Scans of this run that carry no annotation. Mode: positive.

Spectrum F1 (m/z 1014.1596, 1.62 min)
1) 459.2496 [240]
2) 460.2520 [40]
3) 518.3226 [934]
4) 519.3251 [248]
5) 1014.1581 [999]

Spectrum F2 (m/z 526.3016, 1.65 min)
1) 104.1079 [117]
2) 146.9809 [23]
3) 177.1190 [19]
4) 184.0725 [54]
5) 186.0760 [32]
6) 203.0166 [43]
7) 261.1052 [17]
8) 262.0815 [73]
9) 295.2177 [27]
10) 313.2786 [36]
11) 385.2839 [22]
12) 419.1805 [32]
13) 459.2473 [105]
14) 459.2643 [46]
15) 467.2490 [34]
16) 475.2177 [118]
17) 483.2436 [53]
18) 485.2898 [50]
19) 509.3846 [55]
20) 509.4207 [58]
21) 518.3211 [465]
22) 526.2963 [999]

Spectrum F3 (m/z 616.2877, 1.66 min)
1) 104.1056 [33]
2) 203.0137 [20]
3) 244.9442 [29]
4) 262.0860 [20]
5) 453.1745 [93]
6) 459.2490 [82]
7) 475.2220 [76]
8) 496.3430 [24]
9) 498.3359 [15]
10) 513.1946 [157]
11) 518.3216 [495]
12) 534.2960 [606]
13) 556.2421 [15]
14) 556.2754 [26]
15) 556.2969 [13]
16) 557.1605 [44]
17) 557.2010 [16]
18) 616.2924 [999]

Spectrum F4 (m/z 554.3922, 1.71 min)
1) 104.1071 [28]
2) 184.0729 [122]
3) 478.3297 [83]
4) 496.3404 [999]
5) 554.3941 [135]

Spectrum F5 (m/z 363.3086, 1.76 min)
1) 57.0762 [125]
2) 59.0614 [63]
3) 89.0617 [234]
4) 95.0837 [27]
5) 133.0872 [222]
6) 149.0187 [151]
7) 177.1106 [37]
8) 195.1205 [999]
9) 242.9852 [172]
10) 251.0441 [588]
11) 281.1871 [138]
12) 285.1606 [93]
13) 328.2295 [199]
14) 345.3206 [102]
15) 346.0093 [153]
16) 346.2329 [307]
17) 346.2711 [333]

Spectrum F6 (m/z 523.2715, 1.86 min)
1) 86.0978 [37]
2) 104.1076 [240]
3) 105.1108 [58]
4) 124.9995 [56]
5) 166.0631 [20]
6) 184.0738 [999]
7) 185.0768 [308]
8) 258.1112 [27]
9) 340.2945 [65]
10) 446.2794 [30]
11) 505.3513 [656]
12) 521.6949 [55]

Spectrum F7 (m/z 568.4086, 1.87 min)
1) 184.0721 [209]
2) 492.3486 [35]
3) 509.2652 [21]
4) 510.3566 [999]
5) 568.4073 [187]

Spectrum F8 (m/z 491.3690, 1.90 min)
1) 117.0089 [16]
2) 159.0169 [12]
3) 165.0297 [36]
4) 183.0418 [78]
5) 211.1297 [62]
6) 215.0826 [16]
7) 229.0034 [175]
8) 239.1630 [35]
9) 275.1975 [16]
10) 303.2309 [24]
11) 319.1865 [12]
12) 379.1042 [36]
13) 435.1696 [553]
14) 474.3689 [21]
15) 491.3708 [999]

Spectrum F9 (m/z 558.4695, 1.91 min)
1) 97.1007 [25]
2) 133.1013 [26]
3) 161.1307 [30]
4) 179.1447 [39]
5) 189.1613 [46]
6) 207.1719 [74]
7) 225.1801 [63]
8) 245.2287 [103]
9) 253.2503 [25]
10) 261.2057 [36]
11) 263.2352 [183]
12) 281.2466 [999]
13) 299.2582 [254]
14) 317.2687 [693]
15) 413.1943 [27]
16) 417.2914 [62]
17) 469.4018 [40]
18) 487.4211 [54]
19) 505.4296 [210]
20) 523.4371 [526]
21) 541.4473 [316]
22) 558.4678 [584]

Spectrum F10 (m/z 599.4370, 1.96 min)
1) 59.0625 [207]
2) 163.1111 [39]
3) 184.0714 [44]
4) 219.1723 [169]
5) 319.1937 [999]
6) 321.2373 [30]
7) 321.2584 [27]
8) 337.2036 [50]
9) 470.2323 [70]
10) 510.3504 [58]
11) 510.3646 [46]
12) 512.3734 [37]
13) 526.2776 [107]
14) 526.3061 [85]
15) 539.3444 [71]
16) 545.4881 [24]
17) 581.4063 [66]
18) 581.4434 [37]
19) 581.4656 [25]
20) 597.5056 [75]
21) 597.5900 [25]
22) 599.4388 [888]

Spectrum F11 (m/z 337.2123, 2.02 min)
1) 59.0624 [999]
2) 279.0960 [53]
3) 319.1875 [69]
4) 337.2119 [372]

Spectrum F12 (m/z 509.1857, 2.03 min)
1) 104.1088 [55]
2) 183.0171 [10]
3) 184.0762 [18]
4) 205.0438 [43]
5) 215.1433 [15]
6) 223.0479 [161]
7) 271.2060 [17]
8) 321.0321 [63]
9) 324.0336 [36]
10) 335.1717 [28]
11) 380.1021 [104]
12) 389.1985 [30]
13) 393.0848 [25]
14) 397.0562 [23]
15) 397.0690 [59]
16) 436.1586 [10]
17) 436.1781 [20]
18) 453.1218 [290]
19) 455.4208 [16]
20) 492.2197 [148]
21) 492.3327 [17]
22) 509.1855 [999]

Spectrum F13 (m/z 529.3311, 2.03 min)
1) 104.1073 [45]
2) 133.0836 [21]
3) 135.0936 [16]
4) 177.1208 [19]
5) 327.2821 [15]
6) 328.1911 [13]
7) 328.2226 [26]
8) 329.2091 [21]
9) 330.2122 [40]
10) 433.2044 [20]
11) 445.2056 [29]
12) 445.2170 [17]
13) 470.2611 [23]
14) 470.2958 [14]
15) 488.2981 [16]
16) 492.2813 [18]
17) 492.3466 [96]
18) 492.3746 [17]
19) 499.8011 [45]
20) 512.2076 [13]
21) 512.4284 [17]
22) 529.3304 [999]

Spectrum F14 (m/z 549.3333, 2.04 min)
1) 119.0855 [209]
2) 120.0886 [77]
3) 133.0641 [48]
4) 184.0731 [33]
5) 263.1275 [49]
6) 264.1314 [46]
7) 307.1188 [22]
8) 377.0922 [43]
9) 397.2024 [30]
10) 398.2068 [78]
11) 412.1839 [39]
12) 433.1568 [26]
13) 489.2198 [69]
14) 490.2412 [45]
15) 531.2752 [23]
16) 532.2792 [999]

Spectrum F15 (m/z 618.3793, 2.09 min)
1) 88.1128 [265]
2) 119.0868 [7]
3) 531.2747 [29]
4) 616.4216 [8]
5) 618.3787 [999]

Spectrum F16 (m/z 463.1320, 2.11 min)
1) 73.0477 [27]
2) 149.0455 [90]
3) 167.0553 [45]
4) 207.0307 [435]
5) 223.0652 [639]
6) 225.0403 [34]
7) 241.0787 [35]
8) 265.0210 [68]
9) 266.9981 [109]
10) 281.0525 [999]
11) 297.0832 [398]
12) 341.0154 [85]
13) 355.0715 [352]
14) 371.1049 [311]
15) 429.0825 [63]
16) 445.1270 [73]
17) 463.1334 [199]

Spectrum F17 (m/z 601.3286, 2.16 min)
1) 71.0619 [149]
2) 345.2135 [13]
3) 601.3279 [999]

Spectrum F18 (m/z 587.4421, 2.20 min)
1) 217.1900 [152]
2) 254.2119 [98]
3) 263.2262 [134]
4) 280.2345 [103]
5) 280.2523 [138]
6) 281.2457 [562]
7) 282.2516 [410]
8) 300.2679 [178]
9) 309.2562 [145]
10) 317.2795 [532]
11) 318.2701 [399]
12) 318.2881 [165]
13) 488.4527 [546]
14) 498.4379 [184]
15) 527.3795 [189]
16) 531.1115 [380]
17) 534.4553 [143]
18) 552.4804 [999]
19) 552.5132 [194]
20) 569.4144 [368]
21) 569.4481 [197]
22) 570.4745 [910]

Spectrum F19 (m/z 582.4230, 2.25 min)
1) 184.0726 [276]
2) 506.3600 [27]
3) 524.3719 [999]
4) 582.4257 [192]

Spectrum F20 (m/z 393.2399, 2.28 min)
1) 59.0623 [16]
2) 115.0890 [25]
3) 123.1130 [21]
4) 131.0824 [11]
5) 149.0222 [91]
6) 150.0259 [95]
7) 151.0295 [40]
8) 206.0887 [20]
9) 280.1684 [24]
10) 310.1778 [33]
11) 311.1754 [214]
12) 352.2106 [66]
13) 358.2238 [9]
14) 361.2823 [18]
15) 393.2390 [999]

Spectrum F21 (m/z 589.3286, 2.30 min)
1) 59.0628 [112]
2) 311.2550 [28]
3) 531.2700 [6]
4) 587.4501 [9]
5) 589.3283 [999]

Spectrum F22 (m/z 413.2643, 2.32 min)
1) 59.0615 [37]
2) 133.0616 [14]
3) 135.1166 [9]
4) 189.0131 [7]
5) 295.1964 [146]
6) 301.1310 [33]
7) 301.1461 [32]
8) 353.1438 [51]
9) 353.2468 [55]
10) 367.3272 [10]
11) 372.2071 [10]
12) 378.3459 [16]
13) 396.3121 [5]
14) 413.2677 [999]

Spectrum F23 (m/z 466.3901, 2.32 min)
1) 189.1618 [110]
2) 207.1698 [69]
3) 236.1502 [96]
4) 238.1666 [64]
5) 239.1504 [76]
6) 279.2188 [70]
7) 319.2585 [52]
8) 332.1506 [194]
9) 333.2912 [76]
10) 367.3394 [80]
11) 385.3301 [57]
12) 385.3445 [106]
13) 395.3242 [110]
14) 395.3381 [131]
15) 403.3602 [391]
16) 403.3876 [50]
17) 413.3380 [710]
18) 415.0371 [68]
19) 431.3544 [845]
20) 449.2917 [71]
21) 449.3629 [999]
22) 466.3841 [780]

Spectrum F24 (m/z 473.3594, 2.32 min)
1) 59.0618 [109]
2) 295.1980 [77]
3) 301.1419 [53]
4) 353.1612 [18]
5) 353.2410 [31]
6) 382.2966 [14]
7) 413.2196 [25]
8) 413.2677 [62]
9) 424.3482 [10]
10) 438.3790 [15]
11) 456.3420 [10]
12) 473.3558 [999]

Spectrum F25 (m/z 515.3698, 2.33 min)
1) 59.0606 [20]
2) 101.1113 [23]
3) 113.0631 [15]
4) 220.1772 [17]
5) 237.1396 [18]
6) 247.1711 [130]
7) 265.1744 [175]
8) 273.1842 [120]
9) 281.2377 [15]
10) 291.1922 [49]
11) 291.2097 [15]
12) 301.1365 [23]
13) 411.1916 [24]
14) 434.4030 [42]
15) 452.4458 [25]
16) 453.2388 [31]
17) 455.3175 [56]
18) 462.4064 [62]
19) 480.3900 [38]
20) 498.3904 [29]
21) 513.7331 [13]
22) 515.3770 [999]

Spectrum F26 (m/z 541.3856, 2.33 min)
1) 89.0604 [145]
2) 90.0636 [44]
3) 133.0858 [299]
4) 134.0910 [114]
5) 135.1069 [31]
6) 177.1133 [155]
7) 178.1179 [49]
8) 221.1355 [38]
9) 283.1760 [75]
10) 284.1811 [47]
11) 319.2289 [50]
12) 327.2015 [999]
13) 328.2060 [782]
14) 487.4163 [28]
15) 505.4342 [36]
16) 506.4270 [46]
17) 523.4343 [58]
18) 524.4283 [403]
19) 541.3918 [526]

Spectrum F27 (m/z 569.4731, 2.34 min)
1) 59.0645 [88]
2) 105.1150 [44]
3) 184.0709 [184]
4) 185.0778 [117]
5) 219.1752 [85]
6) 251.2047 [113]
7) 301.1348 [99]
8) 361.3169 [54]
9) 466.2308 [223]
10) 466.2577 [93]
11) 479.3606 [31]
12) 497.4387 [32]
13) 509.2434 [97]
14) 509.2785 [97]
15) 511.3291 [162]
16) 511.3603 [999]
17) 513.7955 [32]
18) 524.3640 [229]
19) 525.3752 [197]
20) 534.4079 [165]
21) 534.4623 [546]
22) 551.4628 [437]

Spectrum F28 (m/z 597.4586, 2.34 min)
1) 59.0616 [11]
2) 184.0680 [26]
3) 281.2498 [11]
4) 301.1561 [18]
5) 301.2267 [17]
6) 403.3550 [13]
7) 407.3817 [10]
8) 415.3599 [24]
9) 419.3596 [11]
10) 436.3556 [17]
11) 437.3593 [33]
12) 510.3454 [14]
13) 524.3588 [42]
14) 524.3732 [71]
15) 525.3887 [15]
16) 544.4915 [22]
17) 561.4855 [145]
18) 562.4877 [13]
19) 579.4874 [175]
20) 579.5162 [21]
21) 580.4988 [15]
22) 597.4538 [999]

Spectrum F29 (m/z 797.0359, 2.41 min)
1) 184.0728 [53]
2) 487.2833 [168]
3) 506.3572 [38]
4) 524.3727 [782]
5) 546.3554 [999]
6) 797.0420 [489]

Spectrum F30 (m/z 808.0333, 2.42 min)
1) 487.2850 [182]
2) 546.3549 [999]
3) 808.0366 [330]

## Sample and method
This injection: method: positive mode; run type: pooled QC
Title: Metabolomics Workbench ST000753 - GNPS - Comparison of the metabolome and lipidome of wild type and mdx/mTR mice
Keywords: Metabolomics Workbench, ST000753, MS analysis
Accession: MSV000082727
